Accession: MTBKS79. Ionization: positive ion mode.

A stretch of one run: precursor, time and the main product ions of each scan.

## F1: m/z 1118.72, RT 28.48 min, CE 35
648.04 50
788.37 35
837.94 100
962.46 77
1002.17 48
1071.70 80
1100.58 90

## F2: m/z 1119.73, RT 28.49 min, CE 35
485.05 14
795.36 57
836.59 100
839.06 31
943.49 54
1063.89 56

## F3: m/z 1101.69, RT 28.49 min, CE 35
485.27 22
486.21 6
504.26 4
514.30 4
607.33 9
632.29 6
647.21 27
665.25 100
891.31 6
892.32 6
970.45 6
988.43 4
1043.42 20
1083.58 26

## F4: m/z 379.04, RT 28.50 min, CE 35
309.98 32
311.00 100

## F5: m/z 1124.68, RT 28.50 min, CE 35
863.42 3
994.57 8
995.65 7
1037.64 4
1038.63 4
1065.71 100
1066.60 90
1095.63 3
1096.70 3
1105.65 24
1106.63 21

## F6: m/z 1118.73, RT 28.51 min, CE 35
607.50 8
667.27 28
974.65 100
1033.64 24

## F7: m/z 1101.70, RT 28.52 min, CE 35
339.07 4
391.20 3
485.36 14
486.34 8
598.36 3
607.34 6
647.34 33
665.33 100
891.47 7
892.35 7
970.44 5
988.44 4
1043.41 20
1083.56 26

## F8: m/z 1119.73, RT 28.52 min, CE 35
468.98 32
682.44 47
776.87 45
795.45 11
833.39 15
889.01 32
902.68 17
906.38 27
931.38 36
957.04 6
999.40 27
1055.56 100
1075.06 20
1087.06 54

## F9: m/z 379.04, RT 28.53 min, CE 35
310.04 34
310.99 100

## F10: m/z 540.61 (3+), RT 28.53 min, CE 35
300.42 58
317.27 19
375.02 47
467.53 26
475.46 100
494.21 23
512.24 19
513.16 29
519.77 25
522.11 24
523.48 34
627.47 49
665.42 40
679.74 47

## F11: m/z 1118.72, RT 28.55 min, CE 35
491.54 11
736.61 6
894.66 24
1008.73 27
1100.89 100

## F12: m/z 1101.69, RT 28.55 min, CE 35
339.21 4
485.31 17
486.14 8
504.36 5
607.25 9
632.25 5
647.28 26
665.27 100
892.37 7
970.47 5
988.56 5
1043.44 16
1073.39 3
1083.56 27

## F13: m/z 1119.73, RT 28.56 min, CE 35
328.22 50
859.96 63
877.70 43
1024.61 30
1073.33 31
1075.55 13
1078.67 100
1092.69 22
1100.78 13
1101.87 88

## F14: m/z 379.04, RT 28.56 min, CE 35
309.92 29
310.95 100

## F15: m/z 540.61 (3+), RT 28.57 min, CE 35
232.99 20
379.76 22
417.23 35
432.44 30
476.30 40
491.30 95
511.48 23
524.93 30
529.34 26
725.39 27
736.25 100
743.22 28
791.78 39
1136.58 29

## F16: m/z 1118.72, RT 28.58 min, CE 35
668.29 71
953.60 75
1053.48 100

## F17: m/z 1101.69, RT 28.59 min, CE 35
339.19 5
391.21 4
485.29 16
486.19 8
504.27 4
607.32 10
647.33 32
665.28 100
891.39 6
892.34 5
970.38 6
988.51 5
1043.38 23
1083.66 31

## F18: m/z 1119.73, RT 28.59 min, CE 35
422.75 100
589.51 46
680.53 20
694.23 33
751.21 20
989.68 20
1047.16 39
1087.54 7

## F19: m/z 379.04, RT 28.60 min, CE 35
310.03 34
311.00 100

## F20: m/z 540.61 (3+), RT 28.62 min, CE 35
259.36 14
291.11 6
338.33 11
379.22 10
435.43 8
443.14 10
449.69 6
451.17 6
467.20 16
483.06 15
523.21 21
525.95 15
736.52 100
1221.73 7

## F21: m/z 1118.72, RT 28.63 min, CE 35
399.99 41
596.59 100
1079.50 88
1100.20 74

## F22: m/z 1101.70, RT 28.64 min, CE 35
339.08 5
485.29 19
486.31 8
504.23 4
514.19 4
607.28 11
647.27 24
665.26 100
891.45 5
892.42 5
970.46 4
988.37 4
1043.35 21
1083.54 23

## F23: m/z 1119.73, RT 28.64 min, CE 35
429.94 85
614.05 25
732.13 26
768.39 88
939.28 9
956.32 100
1008.46 27
1075.77 16
1091.81 40

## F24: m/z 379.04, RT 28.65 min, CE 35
309.96 30
310.96 100

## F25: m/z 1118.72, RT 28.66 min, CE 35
487.13 26
630.55 28
666.22 22
775.44 45
842.65 100
945.55 14
998.30 33
1032.25 13

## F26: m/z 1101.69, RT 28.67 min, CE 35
339.28 6
485.29 20
486.24 5
607.28 8
647.22 33
665.23 100
891.38 6
892.36 6
970.46 5
988.46 5
1043.52 21
1073.56 4
1083.12 4
1083.74 23

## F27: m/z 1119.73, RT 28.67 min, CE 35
676.54 33
743.19 20
810.41 100
839.57 35
841.16 21
913.33 12
916.44 43
971.82 30
984.65 6
990.53 25
1003.53 6
1083.04 14
1092.75 8

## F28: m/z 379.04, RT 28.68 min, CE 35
310.02 30
311.01 100

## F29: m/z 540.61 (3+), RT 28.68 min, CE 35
231.20 54
236.22 20
325.41 27
330.25 23
368.21 47
451.12 43
466.51 22
472.03 64
512.23 28
642.48 23
662.31 36
726.90 67
736.48 100
792.57 44

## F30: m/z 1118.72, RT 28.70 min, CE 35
486.12 60
499.39 27
773.17 100
850.16 73
908.63 86
989.41 40
1042.55 26
1082.19 100

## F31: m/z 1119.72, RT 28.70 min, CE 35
666.26 21
699.27 11
743.93 26
782.60 28
816.30 70
1091.86 100

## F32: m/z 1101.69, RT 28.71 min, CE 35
339.23 5
391.11 4
485.23 17
486.20 8
504.23 5
536.39 3
607.33 8
647.21 27
665.25 100
745.22 3
891.37 7
970.40 6
1043.44 16
1083.59 26

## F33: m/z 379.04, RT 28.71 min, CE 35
310.12 42
311.02 100

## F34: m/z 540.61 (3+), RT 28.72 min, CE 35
190.98 25
325.18 22
349.25 34
378.92 51
423.21 56
486.46 22
491.57 16
497.29 17
506.00 38
509.33 59
512.23 31
736.34 16
736.97 100
811.62 42

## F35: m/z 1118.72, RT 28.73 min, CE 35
339.45 59
402.87 19
546.21 73
649.25 54
759.95 100
799.21 48
849.18 70
938.78 18
988.26 99
1008.73 34
1050.20 39
1061.37 22
1100.79 19

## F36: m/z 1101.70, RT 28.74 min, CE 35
339.21 5
485.30 16
486.31 7
504.23 6
598.36 4
607.45 9
632.32 4
647.28 28
665.23 100
891.48 11
892.47 5
970.43 4
1043.58 21
1083.55 27

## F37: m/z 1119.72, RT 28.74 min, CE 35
478.38 20
482.15 80
777.47 20
850.33 29
876.08 49
877.03 50
955.70 100
962.58 86
1008.43 24
1013.83 33
1090.30 64
1091.91 52
1101.33 41

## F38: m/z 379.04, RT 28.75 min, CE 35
310.13 42
311.02 100

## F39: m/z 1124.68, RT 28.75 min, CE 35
863.50 2
898.53 2
994.64 6
995.55 7
1037.72 3
1038.68 4
1065.65 80
1066.62 100
1095.62 3
1096.70 4
1105.63 20
1106.59 23

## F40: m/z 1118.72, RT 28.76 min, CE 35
667.37 20
741.41 25
877.17 30
879.67 28
989.09 45
1034.67 100
1077.18 56

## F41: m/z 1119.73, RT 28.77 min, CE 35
446.22 100
485.30 28
783.27 12
791.30 62
884.78 55
939.04 35
1008.81 10
1045.29 74
1047.35 13
1073.56 69
1091.75 34

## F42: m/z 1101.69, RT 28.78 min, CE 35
339.18 4
357.18 4
485.30 20
486.35 6
504.26 4
607.37 10
647.36 29
665.22 100
891.21 8
892.39 7
970.51 7
988.52 4
1043.39 21
1083.65 28

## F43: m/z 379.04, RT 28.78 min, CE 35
310.03 37
310.98 100

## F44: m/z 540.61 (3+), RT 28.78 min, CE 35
300.33 29
369.39 42
372.19 31
453.67 37
461.21 45
466.86 35
471.28 81
476.54 33
492.12 39
509.38 69
522.33 48
532.57 100
697.53 59
736.48 78

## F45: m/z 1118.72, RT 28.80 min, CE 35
392.41 42
700.74 17
910.99 46
912.62 80
1002.08 78
1046.05 47
1047.58 59
1060.32 43
1100.63 100

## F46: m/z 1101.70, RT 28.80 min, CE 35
339.28 7
391.40 5
485.26 20
486.31 8
504.22 5
607.34 11
647.26 30
665.27 100
891.43 6
892.33 6
970.43 5
988.46 5
1043.44 18
1083.68 26

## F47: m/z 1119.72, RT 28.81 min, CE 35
668.52 72
936.25 46
957.06 94
961.36 50
1075.79 34
1091.84 100

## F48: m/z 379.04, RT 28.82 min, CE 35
309.93 31
311.03 100

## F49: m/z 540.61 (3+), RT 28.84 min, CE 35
234.24 24
355.21 19
365.80 31
377.68 41
406.46 26
468.21 28
472.13 19
481.07 25
482.93 93
491.39 81
496.88 26
512.51 50
523.25 23
736.58 100

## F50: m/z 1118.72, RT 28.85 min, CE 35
858.57 40
863.49 36
988.34 100
1045.34 74

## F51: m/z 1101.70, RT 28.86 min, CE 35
339.23 4
485.24 18
486.20 8
504.25 5
514.28 3
607.22 9
647.26 29
665.30 100
891.49 8
892.44 4
970.47 6
988.43 3
1043.41 15
1083.63 28

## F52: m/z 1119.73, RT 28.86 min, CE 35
548.78 41
763.56 18
807.35 22
833.72 24
852.37 100
912.40 10
957.39 10
1063.98 44
1091.52 74
1119.73 57

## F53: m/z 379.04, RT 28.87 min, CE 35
309.98 34
310.94 100

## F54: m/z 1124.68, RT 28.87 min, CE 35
864.48 2
994.56 7
995.54 7
1037.61 3
1038.64 4
1065.69 86
1066.65 100
1067.58 2
1095.55 3
1096.69 3
1105.63 19
1106.60 26

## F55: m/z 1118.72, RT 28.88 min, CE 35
608.94 63
858.57 15
1006.63 100
1059.72 92

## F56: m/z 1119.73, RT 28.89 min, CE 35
372.12 18
730.50 20
875.58 27
955.05 12
1055.42 23
1065.11 66
1065.93 15
1084.58 43
1101.33 100

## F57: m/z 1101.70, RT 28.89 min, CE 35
339.20 4
485.29 18
486.38 10
504.15 5
607.26 9
632.25 4
647.41 25
665.29 100
891.36 7
892.38 7
970.44 6
988.30 5
1043.35 19
1083.50 32

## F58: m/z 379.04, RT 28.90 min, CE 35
310.02 37
310.97 100

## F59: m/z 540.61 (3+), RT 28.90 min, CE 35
161.22 8
169.98 11
235.36 7
365.03 10
377.83 17
379.07 12
405.00 72
409.57 8
466.74 26
523.05 100
703.51 32
736.39 89
812.28 19
1221.44 12

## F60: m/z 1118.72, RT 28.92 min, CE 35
566.94 14
816.21 36
913.37 30
956.29 29
1020.89 75
1075.06 54
1081.88 68
1086.32 100
1091.91 30
1109.20 54

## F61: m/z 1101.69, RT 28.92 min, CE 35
339.13 4
485.30 18
486.31 8
504.22 6
607.25 9
647.35 27
665.28 100
745.23 4
891.60 4
892.40 5
970.38 6
988.50 3
1043.35 23
1083.63 25

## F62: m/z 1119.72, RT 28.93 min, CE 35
456.22 29
728.30 46
743.29 24
810.60 73
877.64 100
942.33 32
966.45 36
1056.31 57

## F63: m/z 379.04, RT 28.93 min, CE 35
310.08 41
310.96 100

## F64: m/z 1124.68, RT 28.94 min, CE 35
863.36 2
864.34 2
994.56 5
995.71 7
1037.60 3
1038.57 4
1065.64 64
1066.59 100
1095.70 2
1096.75 4
1105.70 13
1106.65 24

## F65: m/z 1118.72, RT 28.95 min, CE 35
520.62 79
667.56 50
755.80 18
793.95 25
818.16 59
821.42 55
858.37 100
920.71 24
955.87 27
962.67 27
1008.29 65
1020.47 31
1041.82 67

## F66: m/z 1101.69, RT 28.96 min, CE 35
339.22 5
485.31 16
486.23 5
514.38 3
607.26 10
647.29 26
665.31 100
834.35 4
891.45 7
892.46 4
970.49 8
988.40 5
1043.45 20
1083.53 25

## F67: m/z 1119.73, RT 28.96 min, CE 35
734.57 50
810.42 100
821.35 26
910.73 57
969.80 59
1075.87 35
1101.47 90

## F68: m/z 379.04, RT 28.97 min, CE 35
309.98 32
310.96 100

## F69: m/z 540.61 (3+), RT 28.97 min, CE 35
184.30 26
310.24 33
327.09 62
395.35 26
399.07 78
405.76 27
407.27 40
470.03 33
482.07 21
522.53 70
529.33 40
607.64 29
736.29 100
745.40 48

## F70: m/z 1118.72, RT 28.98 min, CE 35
600.30 100
794.49 44
863.64 42
989.56 41
1006.02 37
1017.03 19
1074.87 15
1087.04 70

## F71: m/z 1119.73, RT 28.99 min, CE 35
335.19 66
730.46 37
852.38 25
861.13 24
885.07 100
954.06 21
1075.56 35
1101.69 28

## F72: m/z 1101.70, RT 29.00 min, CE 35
339.18 4
485.29 20
486.29 7
607.23 9
632.30 4
647.34 31
665.27 100
745.29 4
891.40 8
892.50 5
970.45 6
988.45 4
1043.48 17
1083.61 30

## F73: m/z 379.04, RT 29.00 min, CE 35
310.04 39
310.94 100

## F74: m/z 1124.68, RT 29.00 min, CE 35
864.50 2
994.60 5
995.68 7
1038.72 3
1065.69 69
1066.65 100
1095.58 2
1096.70 4
1105.63 16
1106.60 26

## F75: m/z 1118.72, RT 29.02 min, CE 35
850.54 42
1008.07 14
1043.68 30
1105.15 100

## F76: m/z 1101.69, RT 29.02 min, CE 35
339.14 5
485.32 18
486.26 6
514.49 3
607.33 10
647.25 27
665.29 100
875.33 3
891.39 6
892.42 5
970.47 5
988.45 7
1043.43 20
1083.58 30

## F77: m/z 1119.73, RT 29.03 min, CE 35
469.11 28
625.72 15
682.21 68
877.63 100
942.73 35
987.78 80
1021.49 33
1083.21 24
1091.87 65
1101.28 14

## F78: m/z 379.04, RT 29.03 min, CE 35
310.05 39
310.97 100

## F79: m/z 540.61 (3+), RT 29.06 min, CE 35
308.86 17
360.10 12
379.25 17
420.09 8
439.45 11
456.03 23
497.56 23
509.43 37
520.21 14
522.83 67
523.58 7
608.32 18
736.64 100
1221.58 14

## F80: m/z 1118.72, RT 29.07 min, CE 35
488.43 32
525.44 86
667.13 84
743.29 100
1007.37 63
1082.64 61

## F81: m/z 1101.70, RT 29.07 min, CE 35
339.24 5
485.24 16
486.17 8
504.21 4
598.37 3
607.31 10
647.35 27
665.27 100
874.89 3
891.48 7
892.49 7
970.54 5
1043.47 18
1083.54 25

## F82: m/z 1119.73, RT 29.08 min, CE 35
649.27 18
684.32 100
781.72 9
833.55 26
859.69 17
893.26 18
948.00 42
957.78 44
1061.66 72
1083.18 10
1091.31 17

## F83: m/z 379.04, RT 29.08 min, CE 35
310.11 39
311.05 100

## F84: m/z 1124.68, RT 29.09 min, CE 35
863.52 3
864.60 2
899.46 2
994.60 9
995.74 7
1037.68 3
1038.65 3
1065.67 100
1066.65 95
1095.66 3
1096.64 3
1105.63 22
1106.62 24

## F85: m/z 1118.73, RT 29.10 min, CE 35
371.01 8
666.52 19
795.51 6
846.72 100
1054.46 3
1060.14 28

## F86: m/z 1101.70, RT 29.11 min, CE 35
339.24 5
485.24 19
486.17 5
504.36 6
607.25 9
632.41 3
647.30 26
665.25 100
891.40 6
892.44 7
970.34 4
988.49 3
1043.40 15
1083.63 31

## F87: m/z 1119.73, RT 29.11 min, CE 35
968.29 20
1047.98 100

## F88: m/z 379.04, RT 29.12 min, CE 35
309.99 31
310.97 100

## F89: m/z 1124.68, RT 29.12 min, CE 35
863.72 3
994.60 6
995.67 7
1037.67 3
1038.64 4
1065.65 83
1066.61 100
1095.64 3
1096.72 3
1105.66 19
1106.63 25

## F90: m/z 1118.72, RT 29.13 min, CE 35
718.25 11
821.88 26
882.51 100
910.17 62
953.16 51
1031.52 41
1044.89 33
1086.28 10
1090.77 51
1091.74 32
1100.72 63

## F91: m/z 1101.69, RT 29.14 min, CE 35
339.23 7
485.26 16
486.29 6
607.30 8
632.34 4
647.26 24
665.19 100
745.24 5
891.40 6
892.45 7
970.41 4
988.44 4
1043.40 15
1083.70 25
